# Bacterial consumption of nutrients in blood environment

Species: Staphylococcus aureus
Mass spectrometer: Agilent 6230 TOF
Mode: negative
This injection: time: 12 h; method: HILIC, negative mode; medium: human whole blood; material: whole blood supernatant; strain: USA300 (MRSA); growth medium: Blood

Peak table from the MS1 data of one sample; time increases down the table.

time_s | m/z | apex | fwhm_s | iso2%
147 | 391.146 | 8.5e3 | 13 | -
147 | 334.068 | 7.9e3 | 8 | -
147 | 498.105 | 7.9e3 | 12 | -
147 | 284.042 | 7.5e3 | 23 | -
147 | 118.997 | 7.1e3 | 9 | -
147 | 447.195 | 7.1e3 | 27 | -
147 | 187.942 | 6.8e3 | 69 | -
147 | 513.195 | 6.6e3 | 7 | -
147 | 682.342 | 6.3e3 | 5 | -
147 | 1039.685 | 6.3e3 | 9 | -
147 | 126.948 | 5.8e3 | 9 | -
148 | 757.484 | 2.1e4 | 23 | -
148 | 495.185 | 1.9e4 | 24 | 62
148 | 984.994 | 1.5e4 | 114 | -
148 | 266.973 | 1.5e4 | 19 | -
148 | 103.002 | 1.5e4 | 13 | -
148 | 799.530 | 1.4e4 | 22 | -
148 | 549.113 | 1.4e4 | 21 | -
148 | 88.987 | 1.3e4 | 14 | -
148 | 381.111 | 1.1e4 | 28 | -
148 | 238.921 | 1.1e4 | 22 | -
148 | 183.007 | 9.1e3 | 13 | -
148 | 208.017 | 9.1e3 | 18 | -
148 | 681.344 | 8.5e3 | 20 | -
148 | 323.163 | 8.4e3 | 44 | -
148 | 236.091 | 8.4e3 | 22 | -
148 | 283.134 | 7.8e3 | 21 | -
148 | 357.007 | 6.8e3 | 20 | -
148 | 553.094 | 6.5e3 | 12 | -
148 | 550.107 | 6.3e3 | 10 | -
149 | 152.993 | 2.7e4 | 20 | -
149 | 475.111 | 1.6e4 | 17 | -
149 | 111.005 | 1.6e4 | 27 | -
149 | 646.791 | 1.3e4 | 35 | -
149 | 367.104 | 1.2e4 | 30 | -
149 | 567.106 | 1.0e4 | 16 | -
149 | 565.127 | 9.8e3 | 19 | -
149 | 509.204 | 9.8e3 | 20 | -
149 | 261.035 | 8.9e3 | 9 | -
149 | 417.198 | 6.9e3 | 64 | -
149 | 80.917 | 6.6e3 | 8 | -
149 | 568.143 | 6.2e3 | 9 | -
149 | 679.810 | 6.1e3 | 28 | -
149 | 308.020 | 6.1e3 | 8 | -
150 | 254.914 | 2.6e4 | 49 | -
150 | 417.073 | 2.6e4 | 94 | -
150 | 728.793 | 2.2e4 | 25 | -
150 | 481.167 | 2.2e4 | 22 | -
150 | 533.207 | 2.1e4 | 23 | -
150 | 352.890 | 2.1e4 | 25 | -
150 | 534.253 | 1.9e4 | 7 | -
150 | 110.976 | 1.9e4 | 25 | -
150 | 441.104 | 1.9e4 | 15 | -
150 | 334.884 | 1.8e4 | 22 | -
150 | 1025.668 | 1.7e4 | 25 | -
150 | 364.946 | 1.6e4 | 20 | -
150 | 363.121 | 1.6e4 | 23 | -
150 | 451.182 | 1.6e4 | 22 | -
150 | 180.032 | 1.5e4 | 14 | -
150 | 366.963 | 1.5e4 | 20 | -
150 | 407.137 | 1.5e4 | 22 | -
150 | 1012.656 | 1.5e4 | 24 | -
150 | 192.953 | 1.4e4 | 13 | -
150 | 467.155 | 1.4e4 | 28 | -
150 | 428.857 | 1.3e4 | 33 | -
150 | 252.913 | 1.3e4 | 10 | -
150 | 465.166 | 1.3e4 | 16 | -
150 | 504.165 | 1.3e4 | 14 | -
150 | 436.281 | 1.2e4 | 9 | -
150 | 486.154 | 1.1e4 | 22 | -
150 | 635.057 | 1.0e4 | 66 | -
150 | 568.268 | 1.0e4 | 17 | -
150 | 707.310 | 1.0e4 | 17 | -
150 | 334.071 | 9.5e3 | 19 | -
150 | 197.893 | 9.1e3 | 18 | -
150 | 544.262 | 8.4e3 | 8 | -
150 | 524.281 | 8.2e3 | 9 | -
150 | 766.750 | 7.9e3 | 42 | -
150 | 643.103 | 7.9e3 | 19 | -
150 | 414.878 | 7.6e3 | 10 | -
150 | 318.887 | 7.5e3 | 15 | -
150 | 432.857 | 7.4e3 | 16 | -
150 | 656.302 | 7.1e3 | 5 | -
150 | 539.086 | 6.9e3 | 5 | -
150 | 316.898 | 6.8e3 | 8 | -
150 | 568.151 | 6.5e3 | 10 | -
150 | 348.957 | 6.4e3 | 11 | -
150 | 627.083 | 6.2e3 | 40 | -
151 | 304.990 | 3.1e4 | 23 | -
151 | 294.925 | 2.7e4 | 24 | -
151 | 735.336 | 2.3e4 | 18 | 29
151 | 512.825 | 1.8e4 | 15 | -
151 | 548.815 | 1.0e4 | 42 | -
151 | 166.986 | 1.0e4 | 5 | -
151 | 622.256 | 9.7e3 | 12 | -
151 | 997.638 | 8.6e3 | 23 | -
151 | 763.366 | 8.5e3 | 14 | -
151 | 414.871 | 7.5e3 | 6 | -
151 | 482.176 | 7.2e3 | 22 | -
152 | 237.982 | 2.8e4 | 13 | -
152 | 225.057 | 2.6e4 | 11 | -
152 | 786.519 | 2.3e4 | 24 | -
152 | 750.775 | 2.2e4 | 43 | -
152 | 277.033 | 2.2e4 | 8 | -
152 | 268.988 | 2.0e4 | 38 | -
152 | 749.351 | 1.9e4 | 17 | -
152 | 452.111 | 1.5e4 | 16 | -
152 | 848.749 | 1.2e4 | 34 | -
152 | 753.235 | 1.2e4 | 15 | -
152 | 536.231 | 1.1e4 | 23 | -
152 | 278.016 | 1.0e4 | 12 | -
152 | 341.013 | 7.8e3 | 11 | -
152 | 398.118 | 6.8e3 | 10 | -
152 | 435.163 | 6.6e3 | 16 | -
153 | 500.275 | 1.7e4 | 11 | -
153 | 232.935 | 1.3e4 | 54 | -
153 | 774.241 | 1.3e4 | 10 | -
153 | 526.831 | 1.1e4 | 27 | -
153 | 635.170 | 1.0e4 | 14 | -
153 | 612.289 | 9.3e3 | 39 | -
153 | 894.197 | 9.1e3 | 9 | -
153 | 796.221 | 8.8e3 | 9 | -
153 | 610.800 | 7.8e3 | 14 | -
153 | 668.790 | 7.3e3 | 8 | -
153 | 195.941 | 6.9e3 | 7 | -
153 | 440.189 | 6.9e3 | 8 | -
153 | 220.958 | 6.4e3 | 7 | -
153 | 992.175 | 6.3e3 | 6 | -
154 | 480.307 | 3.0e4 | 10 | -
154 | 598.259 | 3.0e4 | 11 | 29
154 | 696.231 | 1.0e4 | 13 | -
154 | 676.265 | 9.3e3 | 9 | -
154 | 237.045 | 7.3e3 | 8 | -
154 | 1014.154 | 7.1e3 | 8 | -
154 | 1027.672 | 6.7e3 | 18 | -
154 | 537.227 | 6.5e3 | 8 | -
154 | 543.139 | 5.9e3 | 19 | -
155 | 721.321 | 2.1e4 | 17 | -
155 | 794.207 | 1.2e4 | 11 | -
155 | 208.955 | 1.1e4 | 32 | -
155 | 508.205 | 1.0e4 | 23 | -
155 | 1037.994 | 9.2e3 | 25 | -
155 | 914.166 | 7.3e3 | 9 | -
155 | 326.035 | 5.9e3 | 5 | -
156 | 391.979 | 8.4e3 | 13 | -
156 | 1012.140 | 8.1e3 | 10 | -
156 | 674.252 | 7.4e3 | 9 | -
156 | 489.960 | 6.4e3 | 10 | -
156 | 698.248 | 6.4e3 | 8 | -
156 | 816.189 | 6.0e3 | 7 | -
157 | 478.291 | 3.2e4 | 8 | -
157 | 197.028 | 1.9e4 | 27 | -
157 | 772.226 | 1.3e4 | 9 | -
157 | 421.145 | 9.3e3 | 6 | -
157 | 391.873 | 8.7e3 | 51 | -
157 | 892.183 | 7.8e3 | 9 | -
157 | 200.095 | 7.0e3 | 7 | -
157 | 733.147 | 6.6e3 | 9 | -
157 | 1110.117 | 5.9e3 | 6 | -
158 | 511.940 | 2.6e4 | 15 | -
158 | 479.287 | 8.3e3 | 10 | -
158 | 533.920 | 6.7e3 | 20 | -
159 | 522.223 | 1.0e4 | 11 | -
159 | 316.001 | 9.9e3 | 5 | -
159 | 672.233 | 7.9e3 | 12 | -
160 | 476.275 | 2.7e4 | 10 | -
160 | 413.963 | 1.7e4 | 20 | -
160 | 729.874 | 1.1e4 | 17 | -
160 | 770.207 | 1.0e4 | 9 | -
160 | 609.917 | 7.9e3 | 17 | -
160 | 243.024 | 7.2e3 | 13 | -
160 | 238.980 | 6.3e3 | 7 | -
160 | 1010.124 | 6.0e3 | 8 | -
160 | 384.084 | 6.0e3 | 14 | -
160 | 542.158 | 6.0e3 | 13 | -
161 | 631.897 | 1.3e4 | 21 | -
161 | 494.206 | 8.3e3 | 5 | -
161 | 1067.928 | 7.9e3 | 89 | -
161 | 463.234 | 6.9e3 | 8 | -
161 | 890.163 | 6.9e3 | 11 | -
161 | 371.992 | 6.7e3 | 16 | -
161 | 572.243 | 6.3e3 | 11 | -
161 | 270.936 | 5.8e3 | 13 | -
162 | 493.174 | 2.0e4 | 10 | -
162 | 296.012 | 1.5e4 | 9 | -
162 | 746.211 | 7.7e3 | 9 | -
162 | 648.234 | 6.3e3 | 7 | -
162 | 792.191 | 6.0e3 | 7 | -
163 | 452.276 | 2.9e4 | 10 | -
163 | 133.943 | 2.4e4 | 24 | -
163 | 597.157 | 2.0e4 | 17 | -
163 | 146.922 | 1.7e4 | 70 | -
163 | 598.273 | 1.1e4 | 8 | -
163 | 265.032 | 7.4e3 | 8 | -
163 | 218.964 | 6.9e3 | 14 | -
163 | 768.192 | 6.7e3 | 7 | -
163 | 694.214 | 5.9e3 | 6 | -
163 | 866.166 | 5.9e3 | 9 | -
164 | 592.237 | 8.7e3 | 10 | -
164 | 373.056 | 8.5e3 | 25 | -
